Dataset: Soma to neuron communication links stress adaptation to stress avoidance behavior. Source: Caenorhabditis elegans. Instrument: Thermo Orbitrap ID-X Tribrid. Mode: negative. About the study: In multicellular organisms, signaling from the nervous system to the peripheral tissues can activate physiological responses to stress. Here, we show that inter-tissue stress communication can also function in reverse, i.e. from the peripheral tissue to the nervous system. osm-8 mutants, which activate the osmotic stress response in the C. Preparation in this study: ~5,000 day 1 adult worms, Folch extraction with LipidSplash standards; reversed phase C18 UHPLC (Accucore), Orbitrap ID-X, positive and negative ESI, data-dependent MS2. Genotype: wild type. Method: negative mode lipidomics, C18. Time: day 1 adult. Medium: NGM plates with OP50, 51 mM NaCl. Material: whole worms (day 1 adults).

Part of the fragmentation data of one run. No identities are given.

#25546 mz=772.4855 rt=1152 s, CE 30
m/e                 relative abundance
711.6703            100
712.6742            56
303.2335            14
398.3718            11
397.3674            11
441.4122            9
453.4144            9
305.2511            8
121.0299            6
710.6658            6

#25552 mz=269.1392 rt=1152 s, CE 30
m/e                 relative abundance
143.0711            100
269.1398            55

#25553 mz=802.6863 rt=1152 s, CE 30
m/e                 relative abundance
121.0291            100
680.6499            38
490.0196            19
122.0323            18

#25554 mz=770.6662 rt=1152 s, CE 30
m/e                 relative abundance
710.6668            100
397.3685            16
711.6698            13
440.4108            9
452.4109            9
121.0294            4
351.3633            3
396.3839            3

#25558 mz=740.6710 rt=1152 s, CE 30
m/e                 relative abundance
681.6575            100
680.6521            19
439.4348            14
438.4311            12
451.4348            12
253.2170            10
450.4322            8
645.6392            7
395.3925            6
281.2485            6

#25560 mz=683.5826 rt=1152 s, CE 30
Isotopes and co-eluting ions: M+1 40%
m/e                 relative abundance
214.2408            100
209.1591            86
203.8600            86
387.8812            86

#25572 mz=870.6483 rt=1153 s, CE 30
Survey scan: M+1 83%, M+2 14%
m/e                 relative abundance
100.9334            100
158.9754            71
97.0667             7
499.0957            7
409.4749            6

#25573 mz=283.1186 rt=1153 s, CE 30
m/e                 relative abundance
283.2642            100
282.2509            2
283.1972            1

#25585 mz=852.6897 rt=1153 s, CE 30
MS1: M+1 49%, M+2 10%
m/e                 relative abundance
279.2331            100
280.2360            62
396.3937            34
395.3889            28
593.4352            5
140.0120            5
280.2684            4
321.8352            4

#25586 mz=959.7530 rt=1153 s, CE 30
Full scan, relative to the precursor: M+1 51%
m/e                 relative abundance
137.0902            100
156.1864            88
900.7093            87

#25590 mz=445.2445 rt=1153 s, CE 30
m/e                 relative abundance
59.0139             100
180.9998            40
96.9748             37
157.7420            36

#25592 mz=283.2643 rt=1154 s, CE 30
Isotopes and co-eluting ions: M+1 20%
m/e                 relative abundance
283.2641            100
201.0250            1

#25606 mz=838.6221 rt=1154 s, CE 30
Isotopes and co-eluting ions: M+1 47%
m/e                 relative abundance
100.9338            100
158.9758            75
154.3614            30

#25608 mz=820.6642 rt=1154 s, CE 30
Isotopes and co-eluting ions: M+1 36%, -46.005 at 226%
m/e                 relative abundance
141.0167            100
264.7298            62
273.2690            61
224.3083            57
88.5240             56
104.6807            51

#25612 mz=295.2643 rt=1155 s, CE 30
m/e                 relative abundance
295.2661            100
213.1491            28
187.2255            19
116.1115            19

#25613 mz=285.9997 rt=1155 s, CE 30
m/e                 relative abundance
59.0139             100
80.4267             16

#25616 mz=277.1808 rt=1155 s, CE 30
m/e                 relative abundance
277.1830            100
59.0138             31
79.0717             19
217.1099            17
252.9359            17

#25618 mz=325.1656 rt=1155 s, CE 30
m/e                 relative abundance
325.1697            100
59.0140             57
113.1270            39
242.8043            38
281.2479            36
63.0531             31

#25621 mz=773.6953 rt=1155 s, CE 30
m/e                 relative abundance
305.2485            100
303.2333            76
152.9959            24
304.2353            17
306.2527            13
441.2409            7
439.2258            6
305.2029            4

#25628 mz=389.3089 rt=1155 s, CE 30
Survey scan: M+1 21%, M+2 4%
m/e                 relative abundance
59.0138             100

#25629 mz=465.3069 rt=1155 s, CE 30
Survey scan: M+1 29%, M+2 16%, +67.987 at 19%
m/e                 relative abundance
59.0138             100
405.2830            35
61.9886             12
151.0214            7
67.0135             6

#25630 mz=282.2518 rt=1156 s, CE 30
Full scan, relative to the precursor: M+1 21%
m/e                 relative abundance
282.2520            100
201.0272            8
69.4526             6
105.7049            6
59.7231             6
251.8006            5

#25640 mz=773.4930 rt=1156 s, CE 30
m/e                 relative abundance
305.2485            100
303.2329            90
152.9960            25
304.2365            15
306.2523            13
439.2252            8
441.2412            4
121.0290            3

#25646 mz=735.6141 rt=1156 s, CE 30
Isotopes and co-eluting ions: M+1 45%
m/e                 relative abundance
151.3908            100
184.4906            98

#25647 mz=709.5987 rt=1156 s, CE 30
m/e                 relative abundance
650.6436            100
649.6327            43
406.4085            25
99.9740             12
296.2801            12
299.7502            12
467.8095            11
227.1259            11
78.8944             11

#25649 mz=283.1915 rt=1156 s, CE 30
m/e                 relative abundance
283.2643            100
283.1983            1

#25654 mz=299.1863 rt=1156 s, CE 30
m/e                 relative abundance
217.0026            100
59.0139             91
87.0087             38
211.0058            19

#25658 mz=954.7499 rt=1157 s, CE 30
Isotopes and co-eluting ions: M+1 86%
m/e                 relative abundance
267.2323            100
268.2374            53
241.2182            35
281.2512            34
253.2178            27
227.2027            17
350.3994            15
242.2226            14
282.2518            12
547.4706            12

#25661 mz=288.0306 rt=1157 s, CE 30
m/e                 relative abundance
59.0138             100
227.9728            17
203.9736            9
185.9622            6
228.9802            5

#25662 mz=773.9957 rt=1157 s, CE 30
m/e                 relative abundance
305.2486            100
303.2330            82
152.9957            24
306.2524            19
304.2359            16
439.2258            7
441.2416            6
305.2941            3

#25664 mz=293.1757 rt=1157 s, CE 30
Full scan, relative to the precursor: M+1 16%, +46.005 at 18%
m/e                 relative abundance
193.1597            100
249.1862            79
293.1790            63
221.1561            23
216.8961            20

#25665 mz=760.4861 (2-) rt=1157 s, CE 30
m/e                 relative abundance
303.2326            100
305.2473            44
279.2312            26
152.9962            20
304.2377            15
281.2498            15
439.2287            13
277.2170            12
306.2509            8
998.9047            6

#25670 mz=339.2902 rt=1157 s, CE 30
m/e                 relative abundance
339.2887            100
74.1904             8

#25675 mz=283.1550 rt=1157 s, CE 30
m/e                 relative abundance
201.0250            100

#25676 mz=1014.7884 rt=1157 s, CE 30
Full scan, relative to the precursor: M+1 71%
m/e                 relative abundance
301.2173            100
1014.7977           51
730.5815            23
712.5636            17
576.6171            16
881.9089            16
257.2304            13
115.0217            12

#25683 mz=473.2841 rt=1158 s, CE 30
m/e                 relative abundance
473.2795            100
59.0139             31
87.0089             10
176.1783            8
70.9376             7

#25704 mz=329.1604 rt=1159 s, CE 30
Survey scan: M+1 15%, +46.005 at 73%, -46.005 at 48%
m/e                 relative abundance
329.1628            100
59.0139             95
143.0716            61
279.0847            29
102.8610            27

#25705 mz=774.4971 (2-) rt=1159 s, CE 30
m/e                 relative abundance
305.2483            100
303.2328            81
304.2366            39
306.2520            38
152.9959            27
441.2400            13
439.2262            10
440.2303            5
303.2748            5
442.2491            4

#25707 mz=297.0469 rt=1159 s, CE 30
m/e                 relative abundance
297.2433            100
297.2811            20
297.2030            9
297.0471            6

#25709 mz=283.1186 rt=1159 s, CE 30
m/e                 relative abundance
201.0261            100

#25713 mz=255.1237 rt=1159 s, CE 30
m/e                 relative abundance
255.2328            100
255.1989            6
255.1626            1
255.1246            1

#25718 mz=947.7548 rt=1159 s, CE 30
m/e                 relative abundance
858.1505            100
833.6168            99
151.3708            90
128.7194            86

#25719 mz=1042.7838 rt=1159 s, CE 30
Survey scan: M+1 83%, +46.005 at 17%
m/e                 relative abundance
301.2162            100
295.2648            48
1042.7848           43
257.2298            27
566.4482            21

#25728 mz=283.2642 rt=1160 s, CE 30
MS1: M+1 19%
m/e                 relative abundance
283.2642            100
283.1975            1
283.3466            1
283.3294            1

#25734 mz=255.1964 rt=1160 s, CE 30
m/e                 relative abundance
255.1984            100
173.0454            8

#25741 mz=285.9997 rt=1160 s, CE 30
m/e                 relative abundance
59.0137             100
280.2542            16
56.9691             13

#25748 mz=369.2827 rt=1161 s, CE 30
m/e                 relative abundance
369.2846            100
59.0138             40
99.0087             34
311.2204            18
141.0180            17
141.9667            16
102.1337            16
240.0285            16
226.9655            15
262.8333            15

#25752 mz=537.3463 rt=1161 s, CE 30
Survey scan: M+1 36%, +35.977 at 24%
m/e                 relative abundance
59.0138             100
477.3260            75
61.9885             73
110.6806            36
83.3490             35
213.5828            34

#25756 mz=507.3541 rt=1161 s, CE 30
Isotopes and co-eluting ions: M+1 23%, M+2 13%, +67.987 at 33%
m/e                 relative abundance
59.0138             100
61.9883             59
67.9475             45
369.9954            41
288.9712            41
350.7213            33

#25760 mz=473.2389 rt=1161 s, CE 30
m/e                 relative abundance
59.0140             100
87.0085             29
142.8123            24

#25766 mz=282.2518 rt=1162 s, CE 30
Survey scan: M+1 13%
m/e                 relative abundance
282.2522            100
201.0284            8
75.7044             6
227.7033            6
53.2112             6
63.0254             5
59.5957             5

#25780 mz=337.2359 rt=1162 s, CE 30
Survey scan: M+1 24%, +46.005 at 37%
m/e                 relative abundance
255.2322            100
255.2041            17
58.5005             16
64.0433             16
71.6842             15
73.1768             14
64.6054             14
63.7297             14

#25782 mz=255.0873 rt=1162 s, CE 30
m/e                 relative abundance
173.0453            100

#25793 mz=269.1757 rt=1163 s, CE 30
m/e                 relative abundance
269.1783            100
63.9068             51

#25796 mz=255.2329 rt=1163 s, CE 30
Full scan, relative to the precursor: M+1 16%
m/e                 relative abundance
255.2327            100
173.0457            1

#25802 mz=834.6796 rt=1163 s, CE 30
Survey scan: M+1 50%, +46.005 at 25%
m/e                 relative abundance
141.0168            100
92.5349             9
264.8719            8
110.1732            7
402.4858            7

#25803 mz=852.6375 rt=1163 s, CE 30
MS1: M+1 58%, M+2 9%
m/e                 relative abundance
100.9335            100
158.9756            54
98.0465             6
90.0718             5

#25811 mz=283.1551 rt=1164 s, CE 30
m/e                 relative abundance
201.0246            100

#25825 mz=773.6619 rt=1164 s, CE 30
m/e                 relative abundance
305.2484            100
303.2329            87
152.9959            25
306.2525            17
304.2350            16
441.2409            7
439.2222            6
303.2747            5

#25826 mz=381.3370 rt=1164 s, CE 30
m/e                 relative abundance
381.3390            100
217.0027            65
59.0141             34
121.0283            34
313.2985            32
61.9885             26

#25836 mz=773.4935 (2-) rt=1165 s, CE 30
m/e                 relative abundance
305.2487            100
303.2331            85
152.9962            19
306.2538            17
304.2376            15
439.2258            9
441.2448            8
303.2752            6
712.6745            4
402.2214            4

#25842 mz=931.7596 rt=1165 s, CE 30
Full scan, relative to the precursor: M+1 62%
m/e                 relative abundance
554.5164            100
181.5423            95

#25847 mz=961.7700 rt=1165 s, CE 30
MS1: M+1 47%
m/e                 relative abundance
157.2049            100
127.1098            98
277.2372            98
479.6628            93

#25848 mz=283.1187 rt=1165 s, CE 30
m/e                 relative abundance
283.2642            100
282.2523            1
283.1983            1

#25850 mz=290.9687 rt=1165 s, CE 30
m/e                 relative abundance
61.9883             100
59.0139             20
127.0011            11
141.0183            9
270.2940            7
74.0472             7
163.1688            7

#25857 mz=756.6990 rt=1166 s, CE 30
m/e                 relative abundance
696.6722            100
159.7780            30
372.3310            28
189.6601            28
95.8598             28

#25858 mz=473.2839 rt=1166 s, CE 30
m/e                 relative abundance
473.2823            100
59.0137             54
65.8899             13
298.1912            13
72.9213             12
112.9209            11
458.8443            11
112.9862            10

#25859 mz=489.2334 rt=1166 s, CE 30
m/e                 relative abundance
57.0347             100
59.0139             86
197.1433            65
296.0480            61
69.8794             57

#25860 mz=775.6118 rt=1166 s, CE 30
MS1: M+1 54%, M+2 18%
m/e                 relative abundance
715.5950            100
716.5932            27
305.2477            26
724.3527            12
136.0430            11

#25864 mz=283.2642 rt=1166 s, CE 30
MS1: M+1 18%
m/e                 relative abundance
283.2643            100
283.1977            1
283.3467            1

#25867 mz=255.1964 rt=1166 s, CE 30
m/e                 relative abundance
255.1986            100
173.0455            10

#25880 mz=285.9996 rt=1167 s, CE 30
m/e                 relative abundance
59.0139             100

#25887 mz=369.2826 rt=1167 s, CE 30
m/e                 relative abundance
369.2840            100
59.0139             36
99.0090             20
361.0447            13

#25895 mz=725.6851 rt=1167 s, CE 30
m/e                 relative abundance
725.6910            100
132.6226            18
343.5377            17
493.6389            16
131.4646            15
108.6896            15
192.1516            15
85.6884             14

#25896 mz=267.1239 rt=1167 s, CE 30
m/e                 relative abundance
254.2549            100
59.9241             90
118.1396            88
120.9247            76

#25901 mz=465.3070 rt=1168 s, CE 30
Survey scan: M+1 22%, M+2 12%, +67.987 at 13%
m/e                 relative abundance
59.0138             100
405.2858            35
74.9403             5

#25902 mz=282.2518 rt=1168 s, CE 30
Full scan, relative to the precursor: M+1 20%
m/e                 relative abundance
282.2522            100
201.0256            9
98.8998             7
117.0685            7
183.0910            5

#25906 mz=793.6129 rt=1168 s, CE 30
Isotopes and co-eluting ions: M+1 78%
m/e                 relative abundance
248.1050            100
233.0819            95
793.6150            51
779.5944            35
778.5978            17
301.1449            13
763.5714            12
764.5647            10
195.0664            10
227.2035            9

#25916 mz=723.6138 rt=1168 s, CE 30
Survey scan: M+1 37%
m/e                 relative abundance
663.6470            100
421.4256            28
420.4247            16
99.1318             14
92.9304             14
414.2231            14

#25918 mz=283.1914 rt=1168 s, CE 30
m/e                 relative abundance
201.0267            100

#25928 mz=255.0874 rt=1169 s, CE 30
m/e                 relative abundance
173.0454            100

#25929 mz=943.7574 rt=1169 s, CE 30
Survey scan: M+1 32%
m/e                 relative abundance
241.2171            100
943.7490            47
707.0750            42
341.9786            39
255.2353            39
683.1091            39

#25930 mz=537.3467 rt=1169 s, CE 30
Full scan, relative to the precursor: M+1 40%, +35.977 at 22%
m/e                 relative abundance
59.0139             100
477.3251            81
461.4537            32
61.9938             30
198.0563            29
86.0657             29

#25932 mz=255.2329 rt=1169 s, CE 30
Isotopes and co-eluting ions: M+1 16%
m/e                 relative abundance
255.2328            100
173.0455            1
87.0086             1

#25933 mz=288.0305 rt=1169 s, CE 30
m/e                 relative abundance
59.0138             100
227.9732            14
203.9728            11
185.9622            6
228.9811            3

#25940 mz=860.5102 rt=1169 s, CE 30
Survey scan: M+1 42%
m/e                 relative abundance
210.1685            100
123.0935            99
503.8406            96
119.9378            89
204.9993            81

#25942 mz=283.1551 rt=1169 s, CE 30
m/e                 relative abundance
283.2643            100
283.1971            1
283.3467            1

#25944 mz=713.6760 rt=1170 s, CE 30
m/e                 relative abundance
653.6544            100
652.6492            21
261.9345            18
477.2426            17

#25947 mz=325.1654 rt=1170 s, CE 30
m/e                 relative abundance
325.1682            100
59.0139             65
225.1499            44
97.9495             42

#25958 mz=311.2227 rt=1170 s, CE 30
m/e                 relative abundance
223.2081            100
311.2226            94

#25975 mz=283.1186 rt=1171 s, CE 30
m/e                 relative abundance
201.0252            100

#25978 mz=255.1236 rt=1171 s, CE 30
m/e                 relative abundance
173.0453            100

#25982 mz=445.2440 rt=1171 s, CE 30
m/e                 relative abundance
59.0139             100

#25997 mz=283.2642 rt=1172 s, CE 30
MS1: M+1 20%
m/e                 relative abundance
283.2642            100
283.1975            1
283.3466            1
283.3294            1

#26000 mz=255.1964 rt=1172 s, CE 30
m/e                 relative abundance
255.1990            100
173.0452            14

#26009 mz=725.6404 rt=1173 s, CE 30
m/e                 relative abundance
412.3878            100
411.3855            80
455.4301            76
467.4298            54
454.4261            47
366.3822            37
365.3783            31
466.4255            30
269.2473            26
281.2486            24

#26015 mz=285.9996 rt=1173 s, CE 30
m/e                 relative abundance
59.0137             100
177.0724            19
146.8920            17

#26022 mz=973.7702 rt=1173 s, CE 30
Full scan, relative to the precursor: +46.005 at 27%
m/e                 relative abundance
280.3746            100
184.9644            98
116.9206            93
412.5901            91
131.5238            90
133.6782            87

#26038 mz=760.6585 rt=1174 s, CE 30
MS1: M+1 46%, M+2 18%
m/e                 relative abundance
724.6827            100
303.2345            51
305.2476            51
279.2335            20
281.2489            16
152.9967            15
725.6846            14
454.4185            9

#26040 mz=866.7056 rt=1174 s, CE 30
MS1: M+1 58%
m/e                 relative abundance
141.0166            100
724.6859            28
613.6630            9
144.8779            8

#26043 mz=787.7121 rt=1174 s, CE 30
m/e                 relative abundance
727.6915            100
546.2935            15
726.6890            14
95.8616             13
281.0293            13
272.8837            13

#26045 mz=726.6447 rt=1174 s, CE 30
m/e                 relative abundance
412.3904            100
455.4301            72
413.3912            65
411.3872            60
456.4333            52
467.4314            48
468.4335            44
366.3849            40
666.6657            35
282.2530            29

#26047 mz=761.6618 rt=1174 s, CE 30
m/e                 relative abundance
305.2483            100
303.2333            69
279.2333            38
725.6906            28
281.2480            23
152.9951            22
306.2533            16
441.2411            10
304.2385            9
280.2375            8

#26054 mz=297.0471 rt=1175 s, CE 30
m/e                 relative abundance
121.0295            100
297.0478            97
59.0138             62
179.0441            53
87.0087             52
281.0200            45
160.9497            45
69.9445             42

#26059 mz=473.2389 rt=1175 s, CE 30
m/e                 relative abundance
59.0139             100
203.8927            30
151.9616            29

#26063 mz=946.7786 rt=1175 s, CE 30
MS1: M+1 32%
m/e                 relative abundance
283.2663            100
583.8941            78
425.6122            59
201.9097            53

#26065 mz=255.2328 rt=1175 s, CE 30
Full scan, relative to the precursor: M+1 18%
m/e                 relative abundance
255.2327            100
173.0455            1

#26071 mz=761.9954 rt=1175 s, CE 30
m/e                 relative abundance
305.2488            100
303.2332            78
279.2330            43
152.9954            28
281.2479            27
306.2536            22
304.2369            20
725.6848            14
724.6753            12
439.2309            9

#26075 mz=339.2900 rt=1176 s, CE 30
m/e                 relative abundance
339.2878            100
78.2263             13
103.6663            11
81.2244             11
274.0816            10
61.3519             9
79.0260             9
150.7698            9

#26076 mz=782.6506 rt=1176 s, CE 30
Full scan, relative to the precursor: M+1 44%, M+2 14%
m/e                 relative abundance
324.2547            100
182.7833            16
471.7590            15
544.1876            14
288.8189            14
385.3504            13

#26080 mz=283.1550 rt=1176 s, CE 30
m/e                 relative abundance
201.0241            100

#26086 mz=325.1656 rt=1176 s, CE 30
m/e                 relative abundance
325.1699            100
295.2534            70
168.1407            64
233.7484            61
60.8860             60

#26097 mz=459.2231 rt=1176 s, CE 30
m/e                 relative abundance
59.0139             100
459.2276            60
236.0250            34
61.9881             32
91.0098             31

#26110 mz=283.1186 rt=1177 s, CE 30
m/e                 relative abundance
283.2641            100
282.2523            1
283.3468            1

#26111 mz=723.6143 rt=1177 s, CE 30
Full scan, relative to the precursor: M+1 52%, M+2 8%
m/e                 relative abundance
663.6498            100
664.6659            56
420.4206            28
421.4247            26
281.2499            18
662.6414            17
411.3858            15
416.2458            15
314.8115            14
466.4294            14

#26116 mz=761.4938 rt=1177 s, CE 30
m/e                 relative abundance
305.2483            100
303.2335            94
281.2481            39
279.2320            38
152.9966            33
306.2524            18
304.2350            11
439.2312            11
533.1052            8
446.7675            8

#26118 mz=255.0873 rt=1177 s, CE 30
m/e                 relative abundance
173.0451            100

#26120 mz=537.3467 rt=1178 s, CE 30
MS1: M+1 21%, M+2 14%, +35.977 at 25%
m/e                 relative abundance
59.0138             100
477.3258            67
362.3195            29
194.9575            23
